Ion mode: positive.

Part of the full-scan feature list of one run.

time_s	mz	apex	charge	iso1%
451	266.062	2.8e1	-	-
451	366.152	2.9e1	-	-
451	111.522	1.4e1	-	-
451	171.998	1.4e1	-	-
452	283.070	9.1e0	-	-
452	277.222	4.5e1	-	-
452	102.094	2.2e1	-	-
452	158.005	1.9e1	-	-
452	114.973	1.1e1	-	-
452	184.990	1.0e1	-	-
453	139.989	1.7e1	-	-
453	182.988	2.8e1	-	-
454	266.064	2.8e1	-	-
454	105.072	8.1e0	-	-
454	109.101	6.1e0	-	-
455	180.152	2.1e1	-	-
455	600.343	1.2e1	-	-
455	266.064	2.8e1	-	-
455	107.082	6.1e0	-	-
456	186.962	4.0e1	-	-
456	201.017	2.4e1	-	-
456	135.122	1.3e1	-	-
456	185.989	1.2e1	-	-
456	128.951	3.7e1	-	-
456	133.106	1.5e1	-	-
457	147.119	1.4e1	-	-
457	165.137	1.3e1	-	-
457	241.891	1.1e1	-	-
457	119.085	1.2e1	-	-
458	266.067	2.5e1	-	-
458	269.092	3.6e1	-	-
458	143.956	9.6e0	-	-
458	117.941	7.9e0	-	-
458	177.136	7.3e0	-	-
459	353.236	2.8e1	-	-
459	239.072	1.3e1	-	-
459	128.956	3.5e1	-	-
459	714.407	2.4e1	-	-
460	271.092	2.9e1	-	-
460	159.965	1.0e1	-	-
460	113.017	6.1e0	-	-
460	143.042	5.1e0	-	-
460	366.159	4.1e1	-	-
460	213.163	1.4e1	-	-
460	389.169	1.3e1	-	-
461	307.096	3.7e1	-	-
461	142.967	1.1e1	-	-
461	184.987	8.1e0	-	-
461	387.174	2.4e1	-	-
462	353.232	4.0e1	-	-
462	266.066	3.3e1	-	-
462	715.406	3.3e1	-	-
462	386.186	1.3e1	-	-
462	114.973	1.3e1	-	-
462	362.297	1.1e1	-	-
462	172.004	8.3e0	-	-
462	267.134	7.1e0	-	-
462	149.138	2.9e1	-	-
463	599.318	3.1e1	-	-
463	110.020	2.6e1	-	-
463	426.177	1.2e1	-	-
463	121.105	9.9e0	-	-
463	115.970	1.8e1	-	-
464	241.897	1.5e1	-	-
464	237.153	1.1e1	-	-
464	109.102	8.1e0	-	-
464	137.139	1.1e1	-	-
464	467.281	9.1e0	-	-
465	185.991	1.5e1	-	-
465	135.118	1.4e1	-	-
465	483.250	1.8e1	-	-
466	102.507	6.1e0	-	-
466	128.955	3.9e1	-	-
466	480.230	6.1e0	-	-
467	271.091	4.7e1	1	13
467	165.994	7.1e0	-	-
467	483.234	3.0e1	-	-
467	309.116	8.1e0	-	-
467	484.246	8.1e0	-	-
468	197.156	4.8e1	-	-
468	145.932	1.0e1	-	-
468	100.015	1.0e1	-	-
468	113.014	9.0e0	-	-
469	158.001	1.2e1	-	-
470	186.962	4.2e1	-	-
471	102.093	2.0e1	-	-
471	171.998	9.2e0	-	-
472	111.986	2.5e1	-	-
473	241.887	1.9e1	-	-
474	185.985	1.6e1	-	-
474	139.984	1.7e1	-	-
475	143.962	1.5e1	-	-
475	169.985	1.4e1	-	-
476	130.006	1.1e1	-	-
476	141.000	8.1e0	-	-
476	158.009	1.5e1	-	-
476	102.014	7.1e0	-	-
477	155.003	3.7e1	-	-
477	112.961	1.7e1	-	-
477	258.883	7.8e0	-	-
477	117.937	7.2e0	-	-
477	100.014	8.1e0	-	-
479	201.011	3.0e1	-	-
479	111.524	2.0e1	-	-
479	117.965	1.1e1	-	-
479	145.968	7.1e0	-	-
479	102.095	2.0e1	-	-
480	115.968	2.1e1	-	-
480	159.972	1.4e1	-	-
480	113.017	1.2e1	-	-
481	169.982	1.9e1	-	-
482	186.962	4.7e1	-	-
482	102.092	2.2e1	-	-
482	139.963	1.0e1	-	-
483	142.965	1.5e1	-	-
483	155.979	7.1e0	-	-
484	303.894	1.0e1	-	-
484	158.005	1.7e1	-	-
485	110.520	8.1e0	-	-
485	185.989	1.4e1	-	-
485	140.953	8.6e0	-	-
486	139.988	1.6e1	-	-
486	182.988	2.3e1	-	-
486	145.934	9.1e0	-	-
486	113.014	7.1e0	-	-
487	128.955	4.9e1	-	-
487	100.510	2.6e1	-	-
487	182.983	2.2e1	-	-
488	241.893	2.1e1	-	-
488	171.998	1.3e1	-	-
488	160.986	5.1e0	-	-
489	187.980	7.1e0	-	-
489	124.960	6.1e0	-	-
489	111.984	2.0e1	-	-
489	111.521	1.7e1	-	-
489	153.991	5.1e0	-	-
490	258.895	1.5e1	-	-
490	110.023	2.5e1	-	-
491	169.980	1.6e1	-	-
491	165.989	9.1e0	-	-
491	112.962	1.5e1	-	-
491	149.952	1.1e1	-	-
491	147.970	7.5e0	-	-
492	165.984	7.1e0	-	-
492	228.201	3.0e1	-	-
492	155.976	8.1e0	-	-
493	182.984	3.3e1	-	-
493	241.886	1.9e1	-	-
493	184.992	1.3e1	-	-
494	115.967	1.9e1	-	-
494	185.992	2.0e1	-	-
494	139.995	1.7e1	-	-
495	114.973	1.6e1	-	-
495	228.201	3.2e1	-	-
496	117.966	1.2e1	-	-
497	193.159	8.1e0	-	-
498	117.938	8.5e0	-	-
499	199.991	7.1e0	-	-
499	100.012	7.1e0	-	-
500	111.982	2.5e1	-	-
500	169.982	1.4e1	-	-
500	102.095	2.1e1	-	-
500	153.981	7.9e0	-	-
501	165.993	7.9e0	-	-
501	149.965	7.8e0	-	-
502	182.978	2.9e1	-	-
502	114.971	1.8e1	-	-
502	141.000	1.2e1	-	-
502	117.964	9.1e0	-	-
503	158.004	2.1e1	-	-
503	201.011	2.7e1	-	-
504	100.511	1.9e1	-	-
504	102.011	6.8e0	-	-
504	193.165	5.1e0	-	-
504	112.017	4.8e1	-	-
505	303.893	1.0e1	-	-
505	147.973	6.1e0	-	-
505	211.176	8.0e0	-	-
505	137.997	6.1e0	-	-
506	100.011	6.1e0	-	-
506	130.008	9.1e0	-	-
507	147.966	1.1e1	-	-
507	228.200	2.0e1	-	-
508	182.990	3.4e1	-	-
508	158.007	2.5e1	-	-
508	169.978	1.2e1	-	-
509	253.906	5.1e0	-	-
509	114.974	1.3e1	-	-
509	110.975	6.5e0	-	-
509	101.069	5.2e0	-	-
510	113.014	1.0e1	-	-
510	182.982	2.9e1	-	-
510	130.010	1.4e1	-	-
511	111.986	1.9e1	-	-
511	110.522	5.1e0	-	-
511	149.958	1.0e1	-	-
511	140.960	6.1e0	-	-
512	137.993	9.0e0	-	-
513	186.961	4.1e1	-	-
513	241.895	2.3e1	-	-
